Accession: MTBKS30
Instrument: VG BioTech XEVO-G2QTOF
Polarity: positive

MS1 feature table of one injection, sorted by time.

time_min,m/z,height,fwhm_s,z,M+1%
11.67,146.978,2.4e2,8,-,-
11.67,181.992,2.0e2,9,-,-
11.67,241.158,1.3e2,10,-,-
11.70,279.092,1.8e2,8,-,-
11.70,383.188,1.5e2,12,-,-
11.71,419.312,3.3e2,12,1,45
11.71,365.173,2.6e2,19,-,-
11.71,233.081,2.3e2,22,-,-
11.71,142.098,1.4e2,9,-,-
11.71,415.185,1.4e2,6,-,-
11.71,139.988,1.3e2,8,-,-
11.73,525.223,1.8e2,8,-,-
11.73,109.519,1.6e2,7,-,-
11.73,897.606,1.4e2,7,-,-
11.73,420.326,1.3e2,6,-,-
11.73,149.022,1.2e2,8,-,-
11.74,367.190,2.8e2,6,-,-
11.74,207.161,1.6e2,8,-,-
11.74,170.983,1.4e2,5,-,-
11.74,212.164,1.3e2,10,-,-
11.74,501.342,1.3e2,5,-,-
11.75,637.403,3.8e2,4,-,-
11.75,231.098,2.2e2,4,-,-
11.75,458.281,1.5e2,5,-,-
11.75,154.992,1.3e2,8,-,-
11.75,353.221,1.2e2,5,-,-
11.75,235.134,1.1e2,14,-,-
11.75,129.065,1.1e2,8,-,-
11.76,351.194,3.2e2,10,-,-
11.77,363.153,2.7e2,10,-,-
11.77,422.301,1.5e2,5,-,-
11.79,565.143,2.2e2,5,-,-
11.79,154.121,1.6e2,10,-,-
11.79,139.964,1.3e2,10,-,-
11.79,191.963,1.1e2,8,-,-
11.82,200.165,2.6e2,5,-,-
11.82,353.207,2.3e2,12,-,-
11.82,122.926,1.7e2,5,-,-
11.82,143.127,1.5e2,11,-,-
11.82,149.026,1.2e2,8,-,-
11.84,813.480,3.6e2,6,-,-
11.84,814.499,2.5e2,6,1,27
11.84,170.095,2.2e2,21,-,-
11.85,236.964,2.1e2,6,-,-
11.85,234.967,1.8e2,6,-,-
11.85,235.140,1.2e2,4,-,-
11.86,138.996,3.8e2,16,-,-
11.86,100.076,2.0e2,13,-,-
11.86,251.184,1.6e2,16,-,-
11.86,287.890,1.6e2,4,-,-
11.86,537.870,1.3e2,5,-,-
11.87,240.162,3.0e2,20,-,-
11.87,235.178,1.6e2,9,-,-
11.87,321.139,1.5e2,6,-,-
11.87,335.190,1.4e2,8,-,-
11.87,97.968,1.3e2,9,-,-
11.89,233.077,2.4e2,11,-,-
11.89,236.146,1.5e2,12,-,-
11.89,281.298,1.1e2,12,-,-
11.89,1013.699,1.1e2,10,-,-
11.90,837.522,1.5e2,5,-,-
11.91,526.825,3.8e2,7,2,34
11.91,367.191,2.7e2,7,-,-
11.91,882.589,2.0e2,7,-,-
11.91,794.537,1.8e2,8,-,-
11.91,282.912,1.6e2,23,-,-
11.91,570.339,1.2e2,9,-,-
11.92,925.602,3.2e2,10,-,-
11.92,200.161,1.7e2,10,-,-
11.92,565.160,1.6e2,13,-,-
11.92,104.104,1.6e2,7,-,-
11.96,493.841,2.8e2,7,-,-
11.96,515.856,1.8e2,12,2,94
11.96,706.505,1.8e2,9,-,-
11.96,365.166,1.8e2,12,-,-
11.96,926.642,1.1e2,10,-,-
11.97,482.288,1.9e2,9,-,-
11.97,338.350,1.9e2,8,-,-
11.97,154.991,1.8e2,13,-,-
11.97,231.099,1.7e2,9,-,-
11.97,279.094,1.4e2,12,-,-
11.98,925.617,3.5e2,5,-,-
11.98,254.152,3.0e2,27,-,-
11.98,354.416,2.1e2,9,-,-
11.98,795.545,1.8e2,5,-,-
11.98,617.419,1.7e2,3,-,-
11.98,142.097,1.2e2,11,-,-
11.99,749.528,3.6e2,11,1,75
11.99,881.596,3.4e2,11,-,-
11.99,236.961,2.6e2,7,-,-
11.99,837.595,2.1e2,6,-,-
11.99,363.160,2.0e2,14,-,-
11.99,352.197,1.4e2,12,-,-
11.99,662.480,1.3e2,5,-,-
11.99,181.986,1.3e2,6,-,-
12.00,171.149,3.7e2,29,-,-
12.00,617.446,3.3e2,4,-,-
12.00,529.389,2.6e2,6,-,-
12.00,508.459,1.9e2,5,-,-
12.00,504.816,1.7e2,7,-,-
